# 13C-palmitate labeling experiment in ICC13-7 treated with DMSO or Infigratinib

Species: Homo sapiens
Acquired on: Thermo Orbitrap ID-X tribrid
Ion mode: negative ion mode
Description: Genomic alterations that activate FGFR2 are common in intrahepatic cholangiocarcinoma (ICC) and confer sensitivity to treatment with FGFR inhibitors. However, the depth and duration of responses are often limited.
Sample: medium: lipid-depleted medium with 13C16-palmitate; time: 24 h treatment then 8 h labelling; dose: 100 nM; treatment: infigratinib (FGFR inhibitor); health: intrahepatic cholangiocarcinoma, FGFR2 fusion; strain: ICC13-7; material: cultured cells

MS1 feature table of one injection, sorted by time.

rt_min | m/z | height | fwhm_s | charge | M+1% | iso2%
2.30 | 238.932 | 3.1e5 | 15 | - | - | -
2.30 | 169.087 | 2.8e5 | 18 | 1 | 13 | -
2.31 | 147.085 | 1.5e6 | 6 | 1 | 6 | 4
2.31 | 187.098 | 7.5e5 | 4 | 1 | 13 | -
2.31 | 168.030 | 1.0e5 | 6 | - | - | -
2.33 | 333.091 | 9.6e5 | 17 | - | - | -
2.33 | 197.061 | 3.1e5 | 11 | 1 | 24 | -
2.33 | 177.076 | 1.3e5 | 8 | - | - | -
2.35 | 171.012 | 1.5e6 | 6 | 1 | 8 | 6
2.35 | 184.991 | 3.4e5 | 6 | - | - | -
2.35 | 183.103 | 2.6e5 | 6 | 1 | 14 | -
2.35 | 202.081 | 1.5e5 | 8 | - | - | -
2.37 | 171.012 | 1.7e6 | 7 | 1 | 7 | 6
2.37 | 173.082 | 2.7e5 | 18 | - | - | -
2.37 | 98.964 | 8.7e4 | 13 | - | - | -
2.38 | 137.024 | 1.5e6 | 9 | - | - | -
2.38 | 140.010 | 1.4e6 | 5 | - | - | -
2.38 | 131.071 | 5.6e5 | 11 | - | - | -
2.38 | 138.020 | 1.4e5 | 11 | 1 | 9 | -
2.41 | 149.061 | 3.9e5 | 3 | - | - | -
2.41 | 145.087 | 3.0e5 | 9 | - | - | -
2.41 | 141.924 | 2.3e5 | 11 | - | - | -
2.41 | 197.061 | 1.6e5 | 6 | - | - | -
2.42 | 179.035 | 3.1e5 | 5 | 1 | 15 | -
2.42 | 129.057 | 2.4e5 | 6 | - | - | -
2.44 | 171.012 | 9.2e5 | 5 | - | - | -
2.44 | 157.123 | 5.5e5 | 4 | - | - | -
2.44 | 169.087 | 2.7e5 | 9 | - | - | -
2.44 | 183.103 | 2.1e5 | 13 | - | - | -
2.44 | 211.064 | 1.6e5 | 11 | - | - | -
2.44 | 136.017 | 1.1e5 | 9 | - | - | -
2.44 | 231.160 | 1.1e5 | 13 | - | - | -
2.44 | 231.124 | 9.0e4 | 21 | - | - | -
2.45 | 137.024 | 8.6e5 | 9 | - | - | -
2.45 | 151.040 | 6.0e5 | 6 | 1 | 12 | -
2.48 | 121.029 | 7.1e5 | 7 | - | - | -
2.48 | 217.042 | 5.9e5 | 13 | 1 | 15 | -
2.48 | 179.035 | 4.4e5 | 4 | 1 | 11 | -
2.48 | 173.082 | 3.9e5 | 12 | - | - | -
2.48 | 147.066 | 2.4e5 | 6 | - | - | -
2.48 | 187.061 | 1.4e5 | 9 | - | - | -
2.48 | 219.081 | 1.2e5 | 13 | - | - | -
2.48 | 225.077 | 1.1e5 | 15 | - | - | -
2.48 | 195.103 | 1.1e5 | 15 | - | - | -
2.48 | 213.023 | 9.9e4 | 9 | - | - | -
2.49 | 189.113 | 7.4e5 | 6 | 1 | 9 | -
2.49 | 165.056 | 5.8e5 | 10 | 1 | 8 | -
2.49 | 159.103 | 3.0e5 | 4 | 1 | 11 | -
2.51 | 157.087 | 1.1e6 | 14 | 1 | 9 | -
2.51 | 113.061 | 7.2e5 | 5 | 1 | 4 | 17
2.51 | 173.118 | 6.4e5 | 7 | 1 | 13 | -
2.51 | 240.026 | 3.4e5 | 6 | - | - | -
2.51 | 251.071 | 2.9e5 | 9 | - | - | -
2.51 | 229.054 | 1.4e5 | 13 | - | - | -
2.51 | 140.006 | 9.5e4 | 6 | - | - | -
2.55 | 157.087 | 9.7e5 | 7 | 1 | 11 | -
2.55 | 143.071 | 9.5e5 | 5 | 1 | 8 | -
2.55 | 85.030 | 4.6e5 | 11 | - | - | -
2.55 | 151.040 | 2.9e5 | 4 | 1 | 8 | -
2.55 | 228.161 | 2.6e5 | 9 | - | - | -
2.55 | 145.087 | 2.4e5 | 7 | 1 | 19 | 25
2.55 | 339.145 | 1.9e5 | 9 | 1 | 16 | 26
2.55 | 171.066 | 1.1e5 | 9 | - | - | -
2.55 | 152.986 | 1.0e5 | 4 | - | - | -
2.55 | 165.092 | 8.5e4 | 9 | - | - | -
2.56 | 143.071 | 6.4e5 | 9 | 1 | 12 | -
2.56 | 153.023 | 5.1e5 | 6 | - | - | -
2.56 | 159.066 | 3.8e5 | 9 | 1 | 7 | -
2.56 | 137.024 | 2.8e5 | 9 | - | - | -
2.56 | 170.068 | 2.3e5 | 12 | - | - | -
2.56 | 141.924 | 1.8e5 | 4 | - | - | -
2.56 | 159.103 | 1.7e5 | 8 | - | - | -
2.56 | 169.087 | 1.0e5 | 6 | - | - | -
2.59 | 117.929 | 4.5e5 | 7 | 1 | 8 | -
2.59 | 185.118 | 1.8e5 | 3 | - | - | -
2.59 | 141.056 | 1.6e5 | 14 | - | - | -
2.59 | 205.043 | 1.6e5 | 20 | - | - | -
2.59 | 201.113 | 1.3e5 | 46 | - | - | -
2.59 | 141.092 | 1.3e5 | 7 | - | - | -
2.59 | 135.945 | 1.2e5 | 4 | - | - | -
2.59 | 215.093 | 1.2e5 | 20 | - | - | -
2.59 | 202.109 | 1.1e5 | 15 | - | - | -
2.59 | 206.082 | 9.8e4 | 13 | - | - | -
2.59 | 116.081 | 9.4e4 | 4 | - | - | -
2.59 | 213.078 | 8.9e4 | 20 | - | - | -
2.59 | 118.927 | 8.1e4 | 11 | - | - | -
2.60 | 129.056 | 1.6e6 | 7 | - | - | -
2.60 | 143.071 | 1.2e6 | 4 | 1 | 7 | -
2.60 | 134.895 | 8.5e5 | 24 | - | - | -
2.60 | 115.040 | 6.3e5 | 4 | - | - | -
2.60 | 157.123 | 5.1e5 | 13 | - | - | -
2.60 | 174.105 | 3.6e5 | 4 | - | - | -
2.60 | 194.906 | 1.5e5 | 7 | - | - | -
2.60 | 178.087 | 1.1e5 | 4 | - | - | -
2.62 | 172.098 | 9.9e5 | 9 | 1 | 9 | -
2.62 | 135.045 | 3.6e5 | 13 | 1 | 6 | -
2.62 | 253.121 | 1.9e5 | 13 | - | - | -
2.62 | 305.116 | 1.6e5 | 17 | - | - | -
2.62 | 189.113 | 1.3e5 | 4 | - | - | -
2.62 | 119.071 | 1.0e5 | 15 | - | - | -
2.62 | 130.087 | 9.2e4 | 10 | - | - | -
2.64 | 116.929 | 1.2e6 | 7 | - | - | -
2.64 | 124.991 | 7.0e5 | 6 | 1 | 4 | 9
2.64 | 159.066 | 2.0e5 | 6 | 1 | 13 | -
2.64 | 141.003 | 9.7e4 | 9 | - | - | -
2.66 | 124.991 | 1.6e6 | 7 | 1 | 2 | 4
2.66 | 175.043 | 1.3e6 | 24 | - | - | -
2.66 | 174.105 | 3.9e5 | 8 | 1 | 9 | -
2.66 | 187.098 | 3.2e5 | 7 | - | - | -
2.66 | 125.024 | 2.0e5 | 4 | - | - | -
2.66 | 139.008 | 1.8e5 | 7 | - | - | -
2.66 | 171.114 | 1.3e5 | 4 | - | - | -
2.66 | 237.134 | 1.2e5 | 13 | - | - | -
2.66 | 97.066 | 1.1e5 | 13 | - | - | -
2.67 | 172.098 | 9.3e5 | 7 | 1 | 6 | -
2.67 | 129.056 | 6.4e5 | 7 | - | - | -
2.67 | 143.071 | 2.8e5 | 9 | - | - | -
2.67 | 178.087 | 1.8e5 | 7 | 1 | 13 | -
2.69 | 76.970 | 1.4e6 | 35 | - | - | -
2.69 | 156.996 | 7.2e5 | 5 | 1 | 5 | 4
2.69 | 185.118 | 6.1e5 | 9 | 1 | 13 | -
2.69 | 145.087 | 3.4e5 | 7 | - | - | -
2.69 | 153.023 | 3.2e5 | 7 | 1 | 7 | -
2.69 | 205.981 | 2.7e5 | 11 | - | - | -
2.69 | 171.103 | 1.9e5 | 30 | - | - | -
2.69 | 199.098 | 1.7e5 | 20 | - | - | -
2.69 | 179.035 | 1.4e5 | 12 | - | - | -
2.69 | 139.009 | 1.2e5 | 4 | - | - | -
2.71 | 131.071 | 1.0e6 | 5 | 1 | 8 | -
2.71 | 134.895 | 9.1e5 | 7 | - | - | -
2.71 | 129.092 | 8.8e5 | 7 | - | - | -
2.71 | 114.031 | 5.0e5 | 10 | - | - | -
2.71 | 175.043 | 4.7e5 | 7 | - | - | -
2.71 | 143.071 | 3.2e5 | 7 | - | - | -
2.71 | 136.892 | 2.9e5 | 13 | - | - | -
2.71 | 159.066 | 2.2e5 | 13 | - | - | -
2.71 | 171.114 | 2.1e5 | 8 | 1 | 10 | 2
2.71 | 130.930 | 2.1e5 | 8 | - | - | -
2.71 | 189.113 | 1.2e5 | 15 | - | - | -
2.71 | 133.087 | 1.0e5 | 10 | - | - | -
2.71 | 118.927 | 9.0e4 | 4 | - | - | -
2.73 | 116.080 | 1.4e6 | 19 | - | - | -
2.73 | 143.108 | 1.1e6 | 13 | - | - | -
2.73 | 102.064 | 7.7e5 | 5 | 1 | 3 | -
2.73 | 125.024 | 3.1e5 | 7 | - | - | -
2.73 | 187.098 | 2.9e5 | 4 | - | - | -
2.73 | 87.045 | 2.3e5 | 7 | - | - | -
2.73 | 157.123 | 2.1e5 | 27 | - | - | -
2.73 | 157.051 | 1.5e5 | 7 | - | - | -
2.73 | 185.082 | 1.3e5 | 6 | - | - | -
2.73 | 283.264 | 1.1e5 | 266 | - | - | -
2.73 | 105.056 | 8.1e4 | 3 | - | - | -
2.74 | 131.071 | 7.3e5 | 7 | 1 | 11 | -
2.74 | 124.991 | 4.4e5 | 9 | - | - | -
2.74 | 129.056 | 4.0e5 | 5 | - | - | -
2.74 | 175.043 | 3.5e5 | 4 | - | - | -
2.74 | 145.087 | 2.9e5 | 15 | - | - | -
2.74 | 130.930 | 2.8e5 | 7 | - | - | -
2.74 | 171.066 | 2.4e5 | 7 | 1 | 15 | -
2.74 | 172.098 | 2.3e5 | 5 | - | - | -
2.74 | 193.108 | 1.8e5 | 10 | - | - | -
2.74 | 114.031 | 1.7e5 | 7 | - | - | -
2.74 | 141.924 | 1.5e5 | 7 | - | - | -
2.74 | 137.091 | 1.2e5 | 6 | - | - | -
2.77 | 204.034 | 1.4e6 | 9 | 1 | 7 | -
2.77 | 131.071 | 1.2e6 | 13 | 1 | 7 | -
2.77 | 82.946 | 1.0e6 | 9 | - | - | -
2.77 | 84.943 | 5.3e5 | 9 | - | - | -
2.77 | 101.062 | 2.3e5 | 5 | 1 | 5 | 29
2.77 | 103.076 | 2.3e5 | 9 | - | - | -
2.77 | 157.051 | 2.0e5 | 8 | - | - | -
2.77 | 273.128 | 1.6e5 | 13 | - | - | -
2.77 | 285.171 | 1.5e5 | 31 | 1 | 19 | -
2.77 | 133.051 | 1.2e5 | 9 | - | - | -
2.77 | 105.056 | 1.2e5 | 4 | - | - | -
2.77 | 202.081 | 1.1e5 | 8 | - | - | -
2.77 | 301.165 | 8.4e4 | 11 | - | - | -
2.77 | 169.018 | 8.1e4 | 3 | - | - | -
2.78 | 126.936 | 1.3e6 | 9 | 1 | 4 | 68
2.78 | 134.895 | 4.0e5 | 7 | - | - | -
2.78 | 153.023 | 2.7e5 | 11 | - | - | -
2.78 | 129.092 | 2.3e5 | 9 | - | - | -
2.80 | 126.936 | 1.2e6 | 4 | 1 | 4 | 71
2.80 | 117.056 | 1.1e6 | 6 | 1 | 4 | -
2.80 | 87.045 | 8.2e5 | 9 | - | - | -
2.80 | 134.895 | 8.1e5 | 4 | - | - | -
2.80 | 171.066 | 1.5e5 | 17 | - | - | -
2.80 | 155.071 | 1.1e5 | 31 | 1 | 16 | -
2.80 | 169.018 | 1.0e5 | 11 | - | - | -
2.82 | 128.018 | 3.3e5 | 11 | 1 | 4 | 6
2.82 | 153.982 | 1.9e5 | 9 | - | - | -
2.84 | 159.103 | 1.0e6 | 4 | 1 | 9 | -
2.84 | 176.021 | 6.5e5 | 3 | 2 | 16 | -
2.84 | 71.050 | 4.8e5 | 9 | - | - | -
2.84 | 195.041 | 4.7e5 | 4 | - | - | -
2.84 | 355.045 | 3.8e5 | 13 | 1 | 17 | -
2.84 | 214.145 | 3.5e5 | 11 | - | - | -
2.84 | 141.924 | 2.5e5 | 22 | - | - | -
2.84 | 99.926 | 1.9e5 | 144 | - | - | -
2.84 | 206.049 | 1.5e5 | 11 | - | - | -
